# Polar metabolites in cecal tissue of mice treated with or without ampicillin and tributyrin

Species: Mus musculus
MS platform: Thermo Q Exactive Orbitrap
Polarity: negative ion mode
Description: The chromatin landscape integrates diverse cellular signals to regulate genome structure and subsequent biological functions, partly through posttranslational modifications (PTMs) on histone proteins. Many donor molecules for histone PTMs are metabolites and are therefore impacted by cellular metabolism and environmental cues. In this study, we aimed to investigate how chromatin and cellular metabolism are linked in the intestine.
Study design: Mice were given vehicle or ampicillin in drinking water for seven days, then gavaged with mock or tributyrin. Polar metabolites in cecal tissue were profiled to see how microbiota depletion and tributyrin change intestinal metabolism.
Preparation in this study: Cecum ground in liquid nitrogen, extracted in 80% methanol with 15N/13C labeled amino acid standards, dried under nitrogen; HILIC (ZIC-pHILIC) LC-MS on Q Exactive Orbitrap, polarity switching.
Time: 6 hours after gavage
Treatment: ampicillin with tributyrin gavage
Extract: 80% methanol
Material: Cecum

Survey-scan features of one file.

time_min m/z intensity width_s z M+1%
5.57 529.267 7.1e4 18 - -
5.57 772.527 5.4e4 24 - -
5.57 522.118 4.8e4 18 - -
5.60 98.025 1.3e5 151 - -
5.60 522.284 2.9e5 20 - -
5.60 592.060 8.8e4 13 - -
5.60 590.064 8.0e4 15 - -
5.60 698.513 6.3e4 24 - -
5.60 495.153 6.1e4 15 - -
5.63 60.978 1.3e5 27 - -
5.63 132.049 1.2e5 18 - -
5.63 235.062 4.3e4 13 - -
5.63 572.327 2.6e5 29 - -
5.63 507.223 2.0e5 20 - -
5.63 514.669 1.6e5 7 - -
5.63 609.365 8.3e4 11 - -
5.63 663.268 6.0e4 15 - -
5.66 234.064 2.7e5 24 - -
5.66 172.098 1.6e5 26 - -
5.66 236.093 1.3e5 20 - -
5.66 322.123 5.9e4 26 - -
5.66 141.019 4.7e4 11 - -
5.66 571.290 3.9e5 20 1 34
5.66 526.996 1.1e5 13 - -
5.66 507.150 8.5e4 22 - -
5.66 766.446 7.0e4 7 - -
5.69 131.036 1.5e5 11 - -
5.69 239.140 1.1e5 361 - -
5.69 364.997 4.4e4 9 - -
5.69 463.306 1.6e5 18 - -
5.72 112.986 3.1e5 100 - -
5.72 159.103 7.5e4 15 - -
5.72 93.009 7.4e4 7 - -
5.72 60.931 4.8e4 45 - -
5.72 287.612 4.2e4 24 - -
5.72 512.776 1.6e5 7 - -
5.72 571.312 6.3e4 16 - -
5.75 96.960 2.6e5 26 - -
5.75 194.049 1.2e5 22 - -
5.75 61.008 1.1e5 13 - -
5.75 360.239 8.6e4 13 - -
5.75 180.046 6.2e4 15 - -
5.75 138.056 6.0e4 22 - -
5.75 97.066 5.5e4 22 - -
5.78 121.030 1.6e5 33 - -
5.78 166.000 5.6e4 11 - -
5.78 183.067 3.9e4 22 - -
5.78 725.372 2.2e5 33 - -
5.78 519.287 1.2e5 15 - -
5.78 537.270 1.2e5 27 - -
5.81 125.991 4.9e4 22 - -
5.81 200.129 4.7e4 11 - -
5.81 614.210 1.5e5 24 - -
5.84 227.057 5.9e4 18 - -
5.84 112.017 4.7e4 9 - -
5.84 570.309 2.5e5 22 1 43
5.84 529.267 1.3e5 40 - -
5.87 377.197 1.0e5 20 - -
5.87 240.065 6.8e4 18 - -
5.87 165.019 4.1e4 27 - -
5.87 536.267 3.9e5 31 - -
5.87 552.239 1.9e5 31 - -
5.87 726.376 7.7e4 13 - -
5.90 230.997 3.3e5 13 - -
5.90 61.008 1.3e5 7 - -
5.90 204.981 5.2e4 22 - -
5.90 235.121 3.9e4 13 - -
5.91 751.550 1.1e5 31 - -
5.91 582.273 1.0e5 11 - -
5.91 828.576 9.2e4 63 - -
5.91 747.566 5.9e4 33 - -
5.93 134.036 2.9e5 22 - -
5.93 107.025 2.1e5 40 - -
5.93 159.068 1.8e5 20 - -
5.93 105.046 1.6e5 15 - -
5.93 72.993 1.4e5 5 - -
5.93 96.009 1.4e5 228 - -
5.93 173.083 1.2e5 22 - -
5.93 93.010 1.0e5 11 - -
5.93 162.078 6.1e4 15 - -
5.93 164.047 6.0e4 31 - -
5.93 164.083 5.8e4 16 - -
5.93 108.040 5.0e4 24 - -
5.93 184.098 4.8e4 22 - -
5.93 158.047 4.7e4 22 - -
5.93 184.063 4.6e4 9 - -
5.93 273.128 3.9e4 13 - -
5.93 146.055 3.9e4 18 - -
5.94 519.244 1.7e5 26 - -
5.94 748.529 1.4e5 48 - -
5.94 835.534 1.1e5 35 1 72
5.94 579.322 1.1e5 37 - -
5.94 861.551 7.4e4 35 - -
5.94 565.251 6.9e4 16 - -
5.96 66.010 2.7e5 13 - -
5.96 69.009 2.1e5 13 - -
5.96 131.036 2.1e5 13 - -
5.96 122.036 1.8e5 16 - -
5.96 163.063 1.5e5 18 - -
5.96 134.072 1.2e5 20 - -
5.96 81.046 1.2e5 25 - -
5.96 114.020 1.2e5 80 - -
5.96 59.985 1.1e5 18 - -
5.96 198.079 7.6e4 13 - -
5.96 135.031 6.3e4 24 - -
5.96 190.073 5.9e4 16 - -
5.96 146.036 5.8e4 25 - -
5.96 97.005 5.8e4 24 - -
5.96 200.094 5.5e4 13 - -
5.96 120.020 5.1e4 24 - -
5.96 126.936 4.9e4 20 - -
5.96 119.062 4.7e4 38 - -
5.96 160.063 4.7e4 18 - -
5.96 202.073 4.0e4 22 - -
5.96 148.063 3.9e4 24 - -
5.96 115.015 3.9e4 20 - -
5.97 766.540 1.5e5 46 1 53
5.97 625.360 1.5e5 22 - -
5.97 803.564 1.2e5 40 - -
5.97 744.555 1.0e5 46 - -
5.97 700.529 9.5e4 52 - -
5.97 726.545 8.9e4 37 - -
5.97 620.292 7.7e4 13 - -
5.97 842.556 7.7e4 40 - -
5.97 743.544 7.0e4 31 - -
5.97 521.130 6.8e4 7 - -
5.97 740.524 5.9e4 35 - -
5.99 112.017 1.5e5 15 - -
5.99 60.978 1.2e5 7 - -
5.99 128.018 1.1e5 24 - -
5.99 112.040 4.7e4 44 - -
5.99 309.643 4.1e4 18 - -
6.00 723.493 9.8e4 37 1 29
6.00 854.592 8.9e4 50 - -
6.00 790.549 8.6e4 29 - -
6.00 832.606 6.8e4 24 - -
6.00 844.570 4.9e4 48 - -
6.00 811.533 4.9e4 41 - -
6.00 787.534 4.7e4 37 - -
6.00 522.284 4.7e4 16 - -
6.00 728.561 4.6e4 43 - -
6.00 776.548 4.5e4 22 - -
6.00 763.561 4.2e4 26 - -
6.02 216.070 1.8e5 40 - -
6.02 126.002 1.6e5 20 - -
6.02 204.034 1.5e5 18 - -
6.02 108.020 1.4e5 25 - -
6.02 83.991 5.3e4 16 - -
6.02 94.030 5.2e4 64 - -
6.02 166.062 4.8e4 24 - -
6.03 631.385 3.1e5 31 1 38
6.03 553.307 2.7e5 24 1 35
6.03 846.587 8.6e4 54 - -
6.03 637.178 6.7e4 16 - -
6.03 838.561 6.0e4 31 - -
6.03 833.520 5.3e4 33 - -
6.03 745.559 4.2e4 43 - -
6.03 698.486 4.1e4 44 - -
6.05 86.025 1.7e5 106 - -
6.05 220.049 7.1e4 22 - -
6.05 84.020 7.1e4 16 - -
6.05 123.020 6.2e4 40 - -
6.05 270.049 5.8e4 16 - -
6.05 119.025 5.3e4 22 - -
6.05 419.218 4.3e4 13 2 39
6.05 220.077 4.1e4 31 - -
6.06 445.114 6.8e4 15 - -
6.06 626.362 5.9e4 15 - -
6.06 701.509 5.2e4 64 1 46
6.06 738.509 4.1e4 39 - -
6.06 870.588 4.0e4 39 1 45
6.06 724.530 3.9e4 45 - -
6.08 364.997 1.4e5 13 1 35
6.08 168.999 5.9e4 18 - -
6.09 500.269 1.6e5 20 - -
6.09 820.571 1.2e5 61 1 52
6.09 674.486 5.8e4 54 - -
6.09 774.545 4.5e4 54 - -
6.09 764.524 4.2e4 41 1 54
6.11 269.046 3.6e5 16 - -
6.11 117.056 3.1e5 26 1 8
6.11 128.010 2.1e5 33 - -
6.11 142.026 1.9e5 9 - -
6.11 131.036 1.3e5 5 - -
6.11 192.067 1.0e5 20 - -
6.11 117.997 6.3e4 20 - -
6.14 229.039 8.0e4 18 - -
6.15 581.335 2.0e5 33 1 32
6.15 819.559 7.3e4 46 - -
6.15 831.596 6.4e4 54 - -
6.17 61.008 1.3e5 28 - -
6.18 528.264 3.1e5 58 - -
6.20 116.929 1.7e5 78 - -
6.20 158.082 1.5e5 33 - -
6.20 220.065 1.3e5 18 - -
6.20 228.071 5.5e4 26 - -
6.20 263.044 4.4e4 15 - -
6.21 595.262 2.7e5 17 1 32
6.21 465.198 4.2e4 20 1 26
6.23 114.936 1.2e5 17 - -
6.24 477.213 1.2e5 20 1 29
6.24 847.590 4.1e4 50 - -
6.26 333.029 2.4e5 20 1 16
6.26 194.013 1.9e5 30 - -
6.26 215.050 7.5e4 46 - -
6.29 111.009 2.7e5 55 - -
6.29 131.037 1.4e5 17 - -
6.29 84.020 5.3e4 28 - -
6.29 166.062 4.6e4 41 - -
6.29 85.066 4.6e4 20 - -
6.29 120.020 4.3e4 22 - -
6.29 200.094 4.2e4 15 - -
6.30 544.308 8.6e4 13 1 29
6.33 66.010 2.7e5 9 - -
6.33 348.102 1.6e5 24 - -
6.33 69.009 1.2e5 24 - -
6.33 67.030 6.8e4 24 - -
6.33 80.026 5.2e4 9 - -
6.33 139.051 4.5e4 49 - -
6.33 158.047 4.1e4 22 - -
6.33 461.110 9.6e4 17 1 25
6.33 611.381 5.7e4 26 1 35
6.33 663.268 3.9e4 32 - -
6.33 607.168 3.9e4 22 - -
6.36 102.056 3.2e5 60 - -
6.36 119.976 6.1e4 22 - -
6.39 287.612 3.0e5 19 2 33
6.39 241.119 2.5e5 20 1 16
6.39 367.103 6.8e4 22 - -
6.39 61.008 5.8e4 9 - -
6.39 201.125 3.9e4 24 - -
6.39 554.328 3.6e5 28 1 31
6.39 572.339 2.4e5 30 1 36
6.39 464.302 1.6e5 22 1 46
6.39 621.269 1.5e5 19 1 34
6.39 481.317 1.0e5 33 1 25
6.39 567.318 5.4e4 20 1 19
6.39 634.274 5.3e4 17 - -
6.39 441.196 4.9e4 15 1 25
6.42 163.063 1.7e5 22 - -
6.42 186.079 1.6e5 24 - -
6.42 60.977 1.4e5 28 - -
6.42 140.047 5.2e4 24 - -
6.42 316.633 4.5e4 15 - -
6.42 210.078 4.4e4 20 - -
6.42 164.083 3.9e4 23 - -
6.42 570.323 2.3e5 30 1 31
6.45 188.093 2.3e5 24 - -
6.45 100.041 5.9e4 52 - -
6.45 119.062 5.9e4 24 - -
6.45 142.051 4.4e4 37 - -
6.46 552.312 3.3e5 28 - -
6.46 511.328 9.8e4 26 1 31
6.46 533.279 7.2e4 42 1 23
6.48 60.978 1.2e5 7 - -
6.49 578.247 9.7e4 19 1 33
6.51 133.052 2.6e5 24 - -
6.51 130.041 2.5e5 24 - -
6.51 125.036 2.3e5 193 - -
6.51 159.068 2.1e5 24 - -
6.51 171.068 2.0e5 24 - -
6.51 72.993 1.9e5 17 - -
6.51 122.036 1.9e5 24 - -
6.51 147.067 1.8e5 41 - -
6.51 108.020 1.6e5 41 - -
6.51 114.936 1.1e5 15 - -
6.51 175.062 1.0e5 24 - -
6.51 177.078 9.6e4 22 - -
6.51 172.063 9.5e4 15 - -
6.51 144.057 9.3e4 41 - -
6.51 98.036 7.8e4 100 - -
6.51 213.089 7.5e4 24 - -
6.51 161.083 7.2e4 24 - -
6.51 213.041 7.0e4 23 - -
6.51 189.078 6.9e4 24 - -
6.51 162.079 6.5e4 22 - -
6.51 135.031 6.3e4 24 - -
6.51 150.031 6.1e4 24 - -
6.51 190.073 6.1e4 20 - -
6.51 152.047 5.8e4 51 - -
6.51 174.078 5.1e4 20 - -
6.51 216.089 5.0e4 20 - -
6.51 289.617 4.5e4 13 - -
6.51 123.068 4.1e4 13 - -
6.51 158.072 4.0e4 13 - -
6.51 212.094 3.9e4 22 - -
6.51 183.067 3.9e4 24 - -
6.51 115.015 3.9e4 24 - -
6.52 513.199 5.8e4 17 1 23
6.54 126.031 8.0e4 98 - -
6.55 550.296 6.2e4 30 1 26
6.55 568.306 5.1e4 41 1 26
6.57 269.046 4.1e5 19 1 15
6.57 210.008 3.6e5 21 1 7
6.57 257.078 5.6e4 11 - -
6.57 138.020 4.7e4 140 - -
6.57 286.604 3.9e4 8 - -
6.58 623.345 4.9e4 37 1 37
6.58 682.292 4.0e4 19 1 41
6.61 315.625 5.8e4 13 - -
6.61 156.067 5.8e4 55 - -
6.61 672.307 4.7e4 15 1 34
6.61 591.173 4.6e4 19 1 32
6.61 527.270 4.0e4 26 - -
6.61 632.258 3.9e4 17 1 37
6.64 295.609 4.3e4 17 - -
6.64 511.293 4.8e4 21 1 25
6.67 61.009 1.5e5 17 - -
6.67 61.054 4.4e4 13 - -
6.67 509.276 1.3e5 23 1 32
6.71 544.308 3.6e5 25 1 28
6.73 127.040 6.2e4 32 - -
6.73 227.140 5.3e4 40 - -
6.73 294.601 4.2e4 17 - -
6.74 533.167 6.6e4 17 1 29
6.76 60.980 4.8e4 11 - -
6.76 327.095 4.0e4 13 - -
6.77 661.298 5.4e4 19 1 35
6.80 131.036 1.7e5 8 - -
6.80 121.030 1.4e5 23 - -
6.80 149.047 1.3e5 26 - -
6.80 178.051 8.4e4 17 - -
6.80 108.040 4.3e4 21 - -
6.80 184.063 4.2e4 9 - -
6.80 213.089 4.1e4 8 - -
6.83 91.030 3.1e5 9 - -
6.83 72.993 2.0e5 13 - -
6.83 253.051 2.0e5 15 1 16
6.83 122.036 1.2e5 13 - -
6.83 93.010 8.2e4 11 - -
6.83 104.026 5.8e4 41 - -
6.83 138.031 4.0e4 11 - -
6.83 549.271 5.0e4 25 1 34
6.86 80.965 2.9e5 25 - -
6.86 186.114 2.6e5 42 1 10
6.86 114.936 1.1e5 8 - -
6.86 379.141 7.5e4 17 2 35
6.89 135.988 1.3e5 25 - -
6.89 95.986 4.3e4 78 - -
6.90 554.284 2.4e5 62 - -
6.92 111.009 2.7e5 42 - -
6.92 279.127 1.4e5 13 1 15
6.92 56.996 5.6e4 150 - -
6.92 170.082 5.2e4 42 - -
6.93 689.284 1.1e5 23 1 32
6.93 702.282 4.6e4 19 - -
6.93 465.305 4.3e4 28 1 20
6.95 166.054 3.9e5 82 - -
6.95 72.994 1.3e5 6 - -
6.95 254.062 5.6e4 17 - -
6.95 233.067 4.1e4 13 - -
6.95 203.997 4.0e4 23 - -
6.96 673.221 7.7e4 38 - -
6.96 583.313 4.9e4 21 1 34
6.99 102.056 3.4e5 245 1 7
6.99 66.010 1.5e5 8 - -
6.99 134.995 1.1e5 23 - -
6.99 151.007 6.1e4 23 - -
6.99 84.020 4.4e4 8 - -
6.99 188.057 4.2e4 42 - -
6.99 660.344 1.5e5 23 1 38
6.99 539.287 3.9e4 17 1 32
7.02 131.037 1.7e5 10 - -
7.02 72.994 1.4e5 11 - -
7.02 243.033 5.0e4 17 - -
7.02 162.079 4.1e4 10 - -
7.05 656.276 3.9e4 17 1 33
7.08 60.977 1.5e5 26 - -
7.08 310.116 6.3e4 19 - -
7.08 338.197 4.0e4 108 - -
7.09 555.287 7.0e4 60 - -
7.09 734.444 4.3e4 26 - -
7.09 524.244 4.1e4 17 1 27
7.11 125.024 6.6e4 34 - -
7.11 257.078 4.6e4 17 - -
7.11 146.028 4.4e4 19 - -
7.12 769.200 1.7e5 21 1 42
7.12 475.125 7.5e4 17 1 24
7.14 111.009 2.2e5 8 - -
7.14 213.976 1.4e5 23 - -
7.14 146.046 1.3e5 30 - -
7.14 131.036 1.1e5 9 - -
7.14 74.025 6.7e4 77 - -
7.15 529.285 6.2e4 23 - -
7.15 641.356 5.2e4 25 1 36
7.17 144.067 3.8e5 15 - -
7.17 61.008 1.4e5 13 - -
7.17 180.034 8.6e4 17 - -
7.17 143.035 7.7e4 79 - -
7.17 177.023 6.9e4 21 - -
7.17 263.628 6.1e4 11 - -
7.17 309.102 4.5e4 15 - -
7.18 528.264 1.3e5 21 1 26
7.21 136.991 2.7e5 21 - -
7.21 176.039 1.6e5 21 - -
7.21 128.942 1.4e5 19 - -
7.21 144.103 1.1e5 19 - -
7.21 130.939 4.0e4 21 - -
7.24 302.066 6.3e4 17 - -
7.24 117.020 3.9e4 19 - -
